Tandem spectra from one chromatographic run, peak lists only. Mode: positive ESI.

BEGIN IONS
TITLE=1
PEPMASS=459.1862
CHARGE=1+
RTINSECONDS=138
59.050 12
85.087 3
89.060 4
114.092 6
147.080 3
163.075 4
175.075 3
204.818 3
217.047 6
232.071 100
233.075 6
252.771 3
429.479 3
END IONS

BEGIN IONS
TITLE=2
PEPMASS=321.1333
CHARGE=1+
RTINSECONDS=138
69.070 26
81.070 30
97.065 82
109.065 26
114.092 14
121.065 12
127.076 32
131.049 19
133.065 36
137.060 15
145.065 20
149.060 26
159.044 14
159.080 16
161.060 23
165.055 12
167.034 16
168.038 16
171.080 21
173.060 50
177.055 100
187.075 32
187.112 16
191.070 74
199.075 17
201.127 12
205.049 17
207.065 21
211.112 31
215.071 26
215.106 24
217.050 18
229.123 40
239.107 36
247.133 12
257.117 45
END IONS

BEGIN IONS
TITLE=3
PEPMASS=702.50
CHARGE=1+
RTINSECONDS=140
64.429 5
702.496 100
END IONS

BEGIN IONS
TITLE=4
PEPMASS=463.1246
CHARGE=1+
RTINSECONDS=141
114.092 12
234.086 3
235.089 4
286.048 4
301.070 100
302.074 13
END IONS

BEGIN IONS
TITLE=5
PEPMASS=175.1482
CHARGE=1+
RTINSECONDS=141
55.055 3
69.070 7
81.070 16
91.055 2
93.070 4
95.086 13
105.070 15
107.086 6
119.086 45
120.089 3
133.101 100
134.104 9
147.117 11
175.148 87
END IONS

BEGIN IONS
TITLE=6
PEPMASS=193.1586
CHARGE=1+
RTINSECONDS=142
55.055 5
61.011 16
69.034 5
69.070 14
71.050 6
79.055 4
81.070 25
83.050 5
83.086 7
93.070 15
95.086 35
97.065 4
99.081 5
105.070 16
107.086 31
109.065 6
109.101 29
119.086 48
120.089 5
121.101 16
123.080 16
123.117 13
129.073 10
133.065 9
133.101 85
134.104 11
135.117 100
136.120 10
137.096 20
147.117 10
149.133 5
151.112 4
161.059 6
175.148 76
176.151 8
193.159 66
END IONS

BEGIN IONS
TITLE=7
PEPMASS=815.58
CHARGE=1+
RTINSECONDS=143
64.232 5
815.580 100
END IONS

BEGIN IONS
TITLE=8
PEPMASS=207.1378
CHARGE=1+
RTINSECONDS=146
57.071 9
69.034 13
79.055 9
81.070 15
83.050 11
91.055 14
93.070 16
95.050 26
95.086 21
105.034 10
105.070 28
107.086 75
109.065 17
119.086 24
121.065 25
121.101 24
123.081 58
123.117 14
131.086 20
133.065 9
133.101 11
137.096 11
147.080 12
147.117 45
149.096 100
150.099 9
151.075 37
161.060 32
161.096 15
161.132 18
165.127 30
171.117 15
184.969 41
189.091 10
189.127 59
207.138 73
END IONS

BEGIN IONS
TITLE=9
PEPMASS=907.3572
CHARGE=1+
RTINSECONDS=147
333.131 12
447.162 3
465.173 100
466.176 16
END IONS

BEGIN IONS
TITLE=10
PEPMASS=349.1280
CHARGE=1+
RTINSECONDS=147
69.034 51
83.050 35
109.065 43
111.044 34
121.065 33
125.060 29
133.065 30
135.044 33
137.060 29
149.060 42
151.075 53
153.055 25
159.080 27
161.060 48
163.075 59
175.039 30
175.075 60
177.055 60
177.091 25
179.070 71
185.096 25
189.055 34
191.070 100
193.086 56
197.096 35
199.112 27
201.091 29
203.107 26
207.065 25
215.107 32
225.091 38
227.107 32
229.086 34
241.122 31
243.101 45
257.117 31
END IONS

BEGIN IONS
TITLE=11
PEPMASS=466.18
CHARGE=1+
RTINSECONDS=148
114.091 2
155.031 9
193.122 2
211.058 2
215.104 10
216.109 2
253.120 1
257.116 1
315.119 6
316.125 2
333.131 62
334.134 24
335.136 2
353.136 2
359.182 2
371.148 2
385.161 5
389.158 4
403.174 5
404.175 1
421.183 2
447.163 11
448.163 6
466.176 100
END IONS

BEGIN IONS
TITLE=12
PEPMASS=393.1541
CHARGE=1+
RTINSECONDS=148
59.050 72
69.034 42
81.070 43
83.050 33
95.050 51
109.065 100
111.044 43
123.081 33
125.060 65
135.080 48
137.060 99
147.080 35
151.075 32
153.055 54
155.070 63
159.080 31
161.060 52
163.075 95
175.075 52
179.070 34
189.055 29
189.091 29
191.070 52
201.091 34
203.071 39
205.086 40
207.065 31
221.081 49
225.128 31
227.107 33
239.092 31
241.122 45
247.096 83
251.108 32
255.101 32
269.117 42
END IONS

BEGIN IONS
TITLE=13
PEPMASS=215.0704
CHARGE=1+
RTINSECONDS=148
55.019 2
91.055 3
131.086 22
141.070 10
143.086 3
144.057 6
145.065 14
157.065 2
159.081 87
160.084 9
169.065 100
170.068 9
173.060 18
185.060 3
187.076 59
187.112 2
188.079 6
197.060 15
215.071 38
END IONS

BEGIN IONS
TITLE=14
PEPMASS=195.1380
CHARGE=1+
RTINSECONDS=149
55.055 2
57.071 18
61.029 4
67.055 4
69.070 7
71.086 3
79.055 67
80.058 3
81.070 10
83.050 20
91.055 4
93.070 72
94.074 4
95.086 7
97.065 9
107.049 15
107.086 29
118.925 3
121.065 8
121.101 5
125.060 19
133.101 9
135.081 4
135.117 100
136.120 8
139.075 11
149.133 13
153.127 8
159.117 3
177.127 9
195.138 3
END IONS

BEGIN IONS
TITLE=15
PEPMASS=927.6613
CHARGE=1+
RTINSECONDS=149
65.909 1
927.662 100
END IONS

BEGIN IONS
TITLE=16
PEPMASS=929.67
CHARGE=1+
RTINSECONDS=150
928.665 100
929.667 58
END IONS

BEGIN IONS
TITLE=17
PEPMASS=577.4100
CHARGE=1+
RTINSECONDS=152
114.092 4
115.095 1
228.159 1
577.412 100
END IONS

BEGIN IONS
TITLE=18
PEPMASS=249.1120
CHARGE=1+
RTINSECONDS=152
105.070 6
128.062 5
129.070 21
131.086 36
133.065 5
133.101 6
141.070 6
143.086 10
144.057 5
145.065 8
146.072 5
157.065 16
159.080 74
160.084 8
161.096 28
169.076 5
170.072 6
171.080 17
173.060 6
175.076 5
187.075 52
188.080 8
188.925 6
189.091 31
198.068 5
199.075 7
203.071 6
204.078 31
205.084 7
206.094 4
216.078 12
217.084 5
219.101 5
221.116 7
231.101 19
249.112 100
END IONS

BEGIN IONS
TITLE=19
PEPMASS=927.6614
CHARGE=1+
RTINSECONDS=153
64.388 2
64.392 1
927.661 100
END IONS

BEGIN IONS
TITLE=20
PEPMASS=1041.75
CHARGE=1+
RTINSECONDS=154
1040.746 82
1041.749 100
END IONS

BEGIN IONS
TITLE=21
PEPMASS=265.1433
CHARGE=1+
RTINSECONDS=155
64.064 3
105.070 2
107.049 6
107.086 2
109.101 4
121.065 5
121.101 7
135.081 2
135.117 9
145.101 4
147.117 7
149.133 2
159.117 16
161.096 2
169.101 4
175.112 13
177.127 19
187.112 10
205.122 100
206.125 14
207.138 5
215.106 6
233.117 35
234.121 5
247.133 3
END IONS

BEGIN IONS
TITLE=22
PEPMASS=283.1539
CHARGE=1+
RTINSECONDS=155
59.050 3
105.070 3
107.049 6
107.086 3
109.101 3
114.092 15
121.029 6
121.065 5
121.101 5
135.117 9
145.101 5
147.044 3
147.117 6
159.117 15
161.096 3
169.101 3
175.112 12
177.127 16
187.112 9
200.201 4
205.122 100
206.125 12
207.138 6
215.107 5
233.117 42
234.120 5
237.147 2
247.133 3
END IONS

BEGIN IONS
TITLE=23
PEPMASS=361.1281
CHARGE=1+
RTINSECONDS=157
67.018 40
69.034 100
95.013 41
95.049 46
105.070 36
109.065 35
113.023 98
121.065 37
123.044 29
131.085 28
137.060 78
142.078 29
143.086 35
145.065 31
145.101 33
155.085 31
157.101 71
159.080 36
161.060 47
163.075 31
169.101 40
173.096 29
175.075 29
185.096 64
187.075 26
195.080 29
195.117 36
201.091 52
213.091 30
213.127 30
223.111 47
225.127 33
241.122 96
251.106 43
269.117 40
315.122 67
END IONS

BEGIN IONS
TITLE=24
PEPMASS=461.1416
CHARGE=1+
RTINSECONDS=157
71.928 4
96.081 4
114.091 55
151.075 18
163.075 4
183.026 8
198.072 4
209.164 7
228.160 5
285.113 5
301.103 7
327.117 4
339.119 15
357.130 49
358.134 5
383.109 6
399.140 53
400.146 6
401.117 4
415.135 21
443.130 93
444.133 20
461.141 100
END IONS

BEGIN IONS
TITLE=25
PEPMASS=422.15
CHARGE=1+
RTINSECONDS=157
69.034 57
95.050 57
97.065 54
109.065 34
113.024 84
114.092 67
121.065 61
123.044 36
125.060 61
135.044 31
137.060 48
145.065 32
147.080 100
151.039 41
157.101 54
159.081 37
161.060 36
169.101 31
173.060 40
173.096 35
175.076 35
175.112 33
185.096 90
193.086 38
199.112 32
201.091 55
203.107 48
213.091 77
219.065 35
229.086 50
231.101 57
241.122 32
251.107 36
257.081 33
269.117 34
315.122 42
END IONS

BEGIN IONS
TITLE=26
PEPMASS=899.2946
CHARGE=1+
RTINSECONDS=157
183.026 3
301.105 4
339.120 3
357.131 20
383.111 3
399.141 17
400.142 3
401.120 3
415.136 3
443.131 28
444.134 4
461.141 100
462.145 18
END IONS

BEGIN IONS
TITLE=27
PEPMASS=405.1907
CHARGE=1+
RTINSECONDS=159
105.070 3
107.049 8
114.092 9
131.049 8
133.065 7
137.060 4
147.044 2
151.075 3
161.060 13
163.075 14
167.070 100
168.073 7
175.075 3
179.070 2
181.086 5
193.086 17
219.101 4
END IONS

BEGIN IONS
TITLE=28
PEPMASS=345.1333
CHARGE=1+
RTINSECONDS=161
69.034 30
79.055 16
95.050 23
97.029 49
97.065 25
105.070 18
109.065 21
114.092 18
119.086 17
121.065 52
123.044 17
129.070 19
131.086 29
135.081 16
137.060 25
143.086 20
147.081 75
157.065 21
157.102 29
159.081 36
163.076 16
169.101 24
171.081 20
173.096 17
175.076 100
185.097 48
193.086 31
203.071 52
207.117 18
211.112 20
213.091 32
225.128 33
231.102 20
235.112 17
237.128 17
253.123 35
END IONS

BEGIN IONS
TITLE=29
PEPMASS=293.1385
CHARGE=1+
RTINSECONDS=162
64.018 3
79.055 3
81.070 13
85.065 6
91.055 5
93.070 3
95.050 16
107.050 10
109.065 67
110.069 4
111.044 11
113.060 3
123.081 2
127.076 14
137.060 67
138.063 4
139.075 75
140.079 5
151.075 21
155.070 100
156.074 7
165.055 3
167.070 4
173.096 3
179.070 10
189.091 5
207.102 2
215.107 4
217.086 4
229.123 2
233.117 3
235.096 3
247.133 3
257.117 5
275.128 6
293.138 9
END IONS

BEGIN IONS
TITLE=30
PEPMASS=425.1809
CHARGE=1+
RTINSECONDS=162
59.050 100
95.050 14
97.029 22
109.066 25
111.045 16
123.082 14
125.061 16
135.081 14
137.061 31
139.076 13
147.081 14
151.077 16
155.072 25
163.113 13
165.092 14
173.098 15
177.056 19
179.072 18
179.108 47
180.111 14
185.097 15
187.114 13
189.092 17
191.072 15
191.108 23
193.124 15
195.066 22
199.113 14
215.108 29
219.103 44
227.108 16
241.124 15
247.098 69
248.102 22
269.118 14
279.127 14
END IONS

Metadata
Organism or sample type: Euphorbiaceae
Acquired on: Q-Exactive Plus
Preparation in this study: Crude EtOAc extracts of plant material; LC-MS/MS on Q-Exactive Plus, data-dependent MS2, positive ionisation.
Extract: ethyl acetate
Setting: New Caledonia
Method: Q-Exactive Plus, ddMS2, positive mode
Material: plant crude extract
Title: New Caledonian Euphorbiaceae part2
